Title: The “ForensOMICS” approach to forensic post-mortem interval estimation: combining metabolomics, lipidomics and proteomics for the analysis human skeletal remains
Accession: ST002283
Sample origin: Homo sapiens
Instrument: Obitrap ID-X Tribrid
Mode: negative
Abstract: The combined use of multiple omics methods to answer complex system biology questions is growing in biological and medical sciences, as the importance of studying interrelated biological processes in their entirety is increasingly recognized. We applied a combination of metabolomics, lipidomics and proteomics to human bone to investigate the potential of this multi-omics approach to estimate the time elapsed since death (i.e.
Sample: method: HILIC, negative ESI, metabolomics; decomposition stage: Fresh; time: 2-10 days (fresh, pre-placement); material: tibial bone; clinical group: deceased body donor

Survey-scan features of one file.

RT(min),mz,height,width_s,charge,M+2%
4.89,461.361,1.4e5,6,1,-
4.93,937.693,5.6e4,24,1,-
4.93,491.248,4.1e4,41,-,-
4.94,765.584,2.1e5,16,1,-
4.94,737.554,1.6e5,12,1,-
4.94,505.330,1.0e5,6,1,-
4.94,844.567,4.3e4,12,-,-
4.94,863.582,3.7e4,16,1,-
4.98,793.611,4.1e4,20,-,-
4.98,361.124,4.0e4,37,-,-
5.00,643.475,1.5e5,19,1,13
5.00,719.483,4.7e4,7,1,-
5.02,458.419,5.1e4,8,1,-
5.03,609.449,1.4e5,7,1,-
5.03,642.484,1.2e5,5,-,-
5.03,813.585,5.9e4,8,1,-
5.03,893.631,5.0e4,12,1,-
5.03,673.523,4.2e4,7,-,-
5.04,761.545,6.9e4,8,1,-
5.05,764.571,1.5e5,33,-,-
5.06,831.632,5.7e4,17,1,-
5.06,523.362,5.2e4,6,1,-
5.07,637.466,6.6e4,9,-,-
5.07,675.481,4.1e4,10,1,-
5.08,716.522,3.7e4,11,1,-
5.09,749.554,1.8e5,12,1,-
5.09,659.463,8.9e4,17,1,-
5.09,1021.713,6.1e4,36,-,-
5.09,919.647,4.9e4,9,-,-
5.09,687.486,4.0e4,15,1,-
5.09,783.468,3.7e4,20,1,-
5.10,982.722,8.1e4,17,-,-
5.10,845.572,4.6e4,32,-,-
5.13,847.587,1.0e5,13,1,-
5.13,820.567,7.8e4,12,1,27
5.13,915.574,4.5e4,12,1,-
5.13,699.538,5.5e4,9,-,-
5.16,889.661,5.2e4,9,1,-
5.16,625.466,5.1e4,7,-,-
5.18,775.570,1.7e5,12,1,-
5.18,877.211,1.5e5,7,1,76
5.18,1007.734,1.4e5,18,1,-
5.18,665.496,6.3e4,8,-,-
5.18,731.329,5.1e4,32,1,-
5.18,993.679,4.9e4,22,1,-
5.18,841.595,3.9e4,14,-,-
5.20,873.603,1.2e5,12,1,25
5.20,663.482,5.9e4,9,-,-
5.20,941.590,5.1e4,9,1,-
5.20,842.597,3.7e4,13,1,-
5.21,757.559,7.3e4,13,1,-
5.22,751.569,1.6e5,24,1,-
5.22,846.579,3.7e4,14,-,-
5.23,617.452,4.6e4,8,1,-
5.25,627.481,1.1e5,14,1,-
5.26,505.330,1.4e5,6,1,-
5.29,459.325,1.6e5,7,1,-
5.29,855.505,1.6e5,6,1,9
5.29,923.493,9.6e4,5,1,14
5.29,659.506,5.7e4,6,1,-
5.29,991.479,5.3e4,6,1,-
5.29,495.301,4.6e4,6,1,41
5.29,917.475,3.7e4,5,-,-
5.30,771.495,4.6e4,5,-,-
5.31,445.258,1.5e5,173,1,17
5.31,873.666,7.4e4,7,1,-
5.31,709.503,3.8e4,6,1,62
5.32,598.457,1.3e5,7,1,-
5.34,733.523,3.7e4,8,1,-
5.35,625.465,6.0e4,6,-,-
5.37,655.505,6.3e4,17,-,-
5.38,1179.732,1.3e5,7,1,28
5.38,597.450,6.4e4,6,-,-
5.38,802.587,4.2e4,15,-,-
5.39,374.905,4.8e4,140,-,-
5.41,699.538,8.5e4,6,1,-
5.41,801.584,6.7e4,15,-,-
5.41,687.481,6.5e4,12,-,-
5.41,759.537,4.6e4,10,-,-
5.41,1189.750,3.7e4,6,1,-
5.42,689.498,4.9e4,9,-,-
5.43,685.522,4.3e4,6,1,-
5.44,949.507,7.4e4,5,1,-
5.44,1191.763,4.7e4,6,-,-
5.44,1017.495,3.9e4,7,1,-
5.45,712.497,1.6e5,14,1,-
5.45,685.479,1.5e5,14,1,-
5.45,881.521,1.1e5,6,1,16
5.45,877.600,4.2e4,4,-,-
5.47,809.484,8.4e4,13,1,-
5.47,1192.769,4.3e4,6,1,-
5.48,781.579,1.4e5,8,1,16
5.48,775.530,4.0e4,11,-,-
5.51,767.472,5.2e4,17,1,-
5.51,727.533,4.9e4,6,1,-
5.51,725.518,3.9e4,9,1,-
5.52,446.374,5.8e4,6,1,-
5.52,467.445,5.8e4,6,1,-
5.52,761.553,5.1e4,7,-,-
5.52,709.524,4.7e4,12,1,-
5.54,975.671,4.7e4,36,1,-
5.55,773.530,6.9e4,6,-,-
5.55,871.650,3.7e4,7,1,-
5.56,671.486,8.9e4,12,1,-
5.56,774.527,8.4e4,12,-,-
5.56,650.865,4.0e4,108,-,-
5.57,751.533,6.3e4,12,1,-
5.58,794.492,4.9e4,7,1,-
5.58,1020.698,3.8e4,56,-,-
5.58,1001.686,3.7e4,72,-,-
5.61,793.489,8.9e4,9,-,-
5.61,641.453,5.7e4,11,-,-
5.62,777.548,4.5e4,15,1,-
5.63,753.548,2.0e5,8,1,15
5.63,599.465,9.4e4,6,1,19
5.63,523.362,8.8e4,6,-,-
5.63,765.458,4.8e4,12,1,-
5.63,640.422,4.3e4,6,-,-
5.64,668.472,1.2e5,11,-,-
5.64,516.417,5.8e4,6,1,-
5.64,611.465,4.9e4,7,1,-
5.64,657.471,4.3e4,4,-,-
5.64,853.599,4.0e4,17,-,-
5.65,526.445,1.5e5,6,1,-
5.65,543.435,5.5e4,6,1,-
5.66,684.337,5.6e4,28,-,-
5.67,779.564,1.7e5,8,1,-
5.67,775.570,1.1e5,7,1,-
5.67,791.474,5.3e4,13,-,-
5.69,735.539,5.4e4,16,-,-
5.71,727.387,5.4e4,44,-,-
5.71,789.537,3.9e4,6,1,-
5.72,694.487,9.6e4,13,-,-
5.72,801.585,8.0e4,7,-,-
5.72,582.878,6.4e4,175,-,-
5.73,667.468,7.1e4,12,-,-
5.73,800.542,6.3e4,7,-,-
5.73,794.583,3.7e4,16,-,-
5.74,409.309,9.5e4,5,1,-
5.74,517.297,6.6e4,76,-,-
5.74,510.879,4.5e4,36,-,-
5.75,802.588,5.9e4,6,-,-
5.76,703.512,1.4e5,7,1,-
5.76,542.432,7.3e4,6,-,-
5.76,793.579,6.3e4,12,-,-
5.76,666.438,5.0e4,6,1,-
5.77,552.461,1.7e5,6,1,-
5.77,805.579,1.1e5,15,1,-
5.77,809.609,1.1e5,11,1,-
5.77,569.451,7.0e4,6,1,-
5.77,665.497,6.1e4,11,-,-
5.80,921.662,9.9e4,11,-,-
5.83,781.579,1.5e5,7,1,-
5.83,841.615,1.4e5,7,1,19
5.83,831.596,8.8e4,14,1,-
5.83,819.596,6.7e4,26,-,-
5.84,835.530,7.8e4,6,1,-
5.84,745.596,5.5e4,6,1,-
5.84,882.634,3.8e4,40,-,-
5.85,939.709,9.3e4,23,-,-
5.85,749.554,7.0e4,8,-,-
5.85,641.453,6.4e4,8,-,-
5.85,691.510,5.0e4,7,-,-
5.85,845.573,4.9e4,8,-,-
5.85,857.573,4.5e4,8,-,-
5.87,858.576,4.0e4,11,-,-
5.89,869.521,1.3e5,6,1,16
5.89,633.411,3.9e4,5,-,-
5.90,821.611,2.0e5,27,1,-
5.90,651.481,1.0e5,8,-,-
5.90,937.509,7.6e4,6,1,-
5.90,737.554,7.2e4,10,1,-
5.90,940.713,6.4e4,20,-,-
5.90,757.417,5.6e4,6,1,-
5.90,883.590,5.6e4,7,1,-
5.90,953.533,5.1e4,6,1,-
5.90,811.589,4.5e4,49,1,-
5.90,660.431,4.4e4,5,1,-
5.90,833.649,4.1e4,18,-,-
5.91,668.472,9.7e4,12,-,-
5.91,1005.495,3.8e4,6,1,-
5.92,745.548,7.8e4,8,-,-
5.93,795.595,1.6e5,28,1,-
5.93,645.484,8.5e4,7,1,37
5.93,652.485,3.8e4,8,-,-
5.93,769.489,3.8e4,6,-,-
5.94,953.684,8.1e4,43,1,-
5.94,765.458,4.4e4,10,-,-
5.94,725.554,3.9e4,9,1,-
5.95,881.630,5.8e4,25,-,-
5.96,694.487,1.5e5,8,-,-
5.96,739.570,8.5e4,16,1,-
5.96,729.528,6.7e4,7,1,-
5.96,826.558,6.5e4,7,-,-
5.96,792.477,6.0e4,9,-,-
5.96,650.366,5.4e4,38,-,-
5.97,639.481,1.3e5,6,1,-
5.97,747.562,5.8e4,8,1,-
5.98,834.614,1.1e5,21,-,-
5.98,1023.728,8.3e4,31,-,-
5.98,791.474,7.6e4,8,-,-
5.99,667.468,1.1e5,8,-,-
5.99,753.583,8.0e4,8,1,-
5.99,695.491,7.0e4,8,-,-
6.00,783.596,4.8e4,7,1,-
6.00,760.567,4.5e4,7,-,-
6.01,919.647,4.6e4,15,-,-
6.02,795.505,6.6e4,7,1,-
6.02,895.647,6.3e4,10,-,-
6.02,673.500,4.8e4,7,1,-
6.02,879.615,4.4e4,22,-,-
6.02,970.681,3.7e4,40,-,-
6.03,749.554,6.0e4,11,1,-
6.03,857.613,5.3e4,6,-,-
6.03,718.535,4.9e4,6,-,-
6.04,611.465,9.7e4,6,1,-
6.04,759.564,9.3e4,7,-,-
6.04,691.534,8.4e4,53,-,-
6.07,831.546,1.3e5,6,1,-
6.07,899.533,4.9e4,6,1,-
6.07,1033.711,4.6e4,20,-,-
6.07,774.375,4.3e4,30,-,-
6.07,833.571,3.9e4,12,1,-
6.08,833.611,2.2e5,21,-,-
6.08,667.512,1.4e5,6,1,-
6.08,775.569,1.1e5,9,-,-
6.08,588.474,8.8e4,7,1,35
6.08,615.493,8.1e4,6,1,-
6.08,978.689,7.8e4,54,-,-
6.08,945.662,6.5e4,22,-,-
6.08,712.480,5.9e4,7,1,-
6.08,1013.703,4.0e4,30,1,-
6.09,598.502,1.9e5,7,1,10
6.09,1068.664,1.8e5,6,1,17
6.09,726.384,8.5e4,68,-,-
6.09,996.698,7.7e4,43,-,-
6.09,1019.696,4.2e4,15,-,-
6.09,826.609,4.1e4,23,-,-
6.10,1007.734,1.9e5,32,-,-
6.11,369.157,1.4e5,256,-,-
6.11,773.375,8.7e4,66,-,-
6.11,560.346,8.3e4,68,-,-
6.11,861.546,7.2e4,6,1,-
6.11,1024.731,6.9e4,22,-,-
6.11,801.585,5.4e4,17,-,-
6.11,757.559,3.8e4,8,1,-
6.13,661.479,7.3e4,11,1,45
6.13,692.537,5.5e4,31,-,-
6.13,994.681,4.0e4,38,-,-
6.13,760.511,3.7e4,10,-,-
6.14,951.230,1.9e5,6,1,66
6.14,648.368,1.0e5,62,-,-
6.14,995.696,9.4e4,41,-,-
6.14,825.605,7.1e4,21,-,-
6.14,847.586,5.9e4,11,-,-
6.14,605.334,5.2e4,27,-,-
6.14,922.608,5.1e4,7,-,-
6.14,969.677,5.1e4,39,-,-
6.14,697.408,5.1e4,44,-,-
6.14,951.669,4.7e4,33,-,-
6.15,845.572,8.0e4,6,1,-
6.15,859.587,7.3e4,11,1,-
6.15,761.515,3.9e4,10,-,-
6.15,905.630,3.8e4,34,1,-
6.16,705.528,1.2e5,9,1,-
6.16,688.497,1.1e5,14,-,-
6.16,977.687,9.6e4,51,-,-
6.16,744.552,8.6e4,5,-,-
6.16,810.526,3.8e4,6,-,-
6.17,481.328,1.8e5,60,-,-
6.17,639.481,8.4e4,6,1,-
6.17,844.412,4.0e4,24,-,-
6.17,913.559,3.9e4,6,-,-
6.18,693.529,1.8e5,8,1,12
6.18,839.621,1.0e5,32,-,-
6.18,787.570,4.9e4,10,-,-
6.19,735.539,6.8e4,5,1,-
6.19,957.662,3.8e4,31,-,-
6.20,714.514,9.2e4,19,-,-
6.20,811.499,4.4e4,19,1,-
6.20,421.278,4.1e4,100,-,-
6.21,687.494,1.2e5,16,-,-
6.21,540.461,1.0e5,5,1,-
6.21,689.495,5.6e4,20,-,-
6.21,737.554,5.5e4,13,1,-
6.21,850.557,4.2e4,7,-,-
6.21,807.558,4.0e4,5,1,-
6.21,840.624,6.9e4,21,-,-
6.21,530.432,4.5e4,4,-,-
6.22,871.589,6.4e4,7,1,-
6.22,715.517,5.0e4,10,-,-
6.24,482.331,6.1e4,41,-,-
6.25,789.585,2.0e5,8,-,-
6.25,601.408,5.6e4,5,1,-
6.25,907.646,5.5e4,17,-,-
6.26,446.903,1.1e5,137,-,-
6.26,646.487,5.6e4,6,-,-
6.26,570.471,4.0e4,6,-,-
6.26,972.689,3.9e4,28,-,-
6.26,952.672,3.8e4,26,-,-
6.26,830.606,3.8e4,5,-,-
6.28,772.374,1.2e5,66,-,-
6.28,735.563,8.7e4,6,1,-
6.28,873.604,5.9e4,22,1,-
6.28,908.650,4.3e4,13,-,-
6.29,645.484,1.3e5,8,-,-
6.29,706.596,8.5e4,7,1,-
6.29,749.560,7.9e4,6,-,-
6.29,971.688,7.0e4,55,-,-
6.29,647.482,5.1e4,8,1,-
6.29,606.322,5.0e4,42,-,-
6.29,767.474,4.0e4,9,1,-
6.30,753.585,1.1e5,6,1,-
6.30,813.605,7.1e4,24,1,-
6.30,1021.713,6.4e4,29,1,-
6.30,683.311,5.2e4,4,-,-
6.30,769.489,3.8e4,9,-,-
6.31,514.891,9.0e4,164,-,-
6.31,752.573,6.4e4,8,-,-
6.31,767.564,5.8e4,7,-,-
6.31,946.665,4.2e4,24,-,-
6.31,848.592,4.1e4,21,-,-
6.32,559.344,1.8e5,127,-,-
6.32,439.281,5.4e4,37,-,-
6.33,855.614,6.3e4,33,1,-
6.33,819.592,4.7e4,5,-,-
6.34,973.695,1.6e5,10,1,-
6.34,861.642,1.0e5,9,1,-
6.34,786.526,9.2e4,9,-,-
6.34,832.634,4.4e4,9,-,-
6.35,795.504,7.8e4,7,1,-
6.35,824.592,5.0e4,17,-,-
6.36,673.500,1.0e5,6,1,-
6.36,670.487,7.9e4,10,-,-
6.36,749.515,6.5e4,6,-,-
6.36,643.468,5.6e4,8,-,-
6.36,896.583,5.5e4,3,1,-
6.36,776.573,4.9e4,10,-,-
6.37,727.534,1.3e5,6,1,-
6.37,974.598,1.3e5,5,1,26
6.37,649.370,5.1e4,37,-,-
6.37,1042.585,4.8e4,5,1,-
6.38,696.503,7.1e4,5,-,-
6.38,669.484,6.2e4,6,-,-
6.38,787.530,5.2e4,12,-,-
6.38,793.489,4.0e4,5,-,-
6.38,488.321,3.7e4,25,-,-
6.39,761.554,1.2e5,6,1,-
6.39,775.569,8.2e4,12,-,-
6.39,486.414,6.0e4,6,-,-
6.39,818.512,5.7e4,6,-,-
6.40,781.579,2.1e5,7,1,-
6.40,596.487,9.5e4,6,1,-
6.40,691.538,5.4e4,3,-,-
6.40,661.399,4.6e4,17,-,-
6.40,1087.498,4.6e4,3,-,-
6.40,933.661,4.4e4,27,-,-
6.41,849.605,1.6e5,8,1,-
6.41,1019.510,1.1e5,3,1,-
6.41,873.508,8.8e4,10,1,38
6.41,755.526,4.8e4,5,-,-
6.41,945.506,1.7e5,9,-,-
6.41,806.524,9.2e4,9,-,-
6.41,1013.493,7.7e4,10,-,-
6.41,889.492,5.3e4,6,-,-
6.41,868.518,4.4e4,6,-,-
6.41,811.588,3.9e4,5,-,-
6.41,889.636,3.7e4,26,-,-
6.43,1173.755,2.2e5,5,1,-
6.43,753.547,2.1e5,7,-,-
6.43,808.599,1.4e5,12,-,-
6.43,832.538,8.8e4,8,-,-
6.43,689.544,8.7e4,8,1,-
6.43,600.373,8.6e4,15,1,-
6.43,731.544,7.4e4,10,-,-
6.43,877.657,7.1e4,15,1,-
6.43,879.526,5.9e4,7,-,-
6.43,773.552,5.2e4,5,-,-
6.43,866.641,4.6e4,13,-,-
6.43,688.501,4.4e4,7,-,-
6.43,918.671,3.8e4,13,-,-
6.44,764.552,1.7e5,6,-,-
6.44,753.384,1.5e5,4,1,-
6.44,741.809,1.5e5,5,-,-
6.44,797.611,9.6e4,12,1,-
6.44,1003.703,8.4e4,53,1,-
6.44,742.802,7.0e4,6,-,-
6.44,831.523,6.6e4,8,-,-
6.44,929.528,5.6e4,5,1,-
6.44,704.580,5.3e4,6,-,-
6.44,838.609,4.9e4,19,-,-
6.44,583.212,4.5e4,23,-,-
6.44,934.664,3.8e4,35,-,-
6.44,1080.837,3.7e4,7,-,-
6.44,747.322,1.0e5,5,1,-
6.44,653.462,4.8e4,5,-,-
6.44,607.491,4.7e4,5,-,-
6.44,895.492,4.2e4,7,-,-
6.45,807.595,2.2e5,12,-,-
6.45,878.523,2.1e5,8,-,-
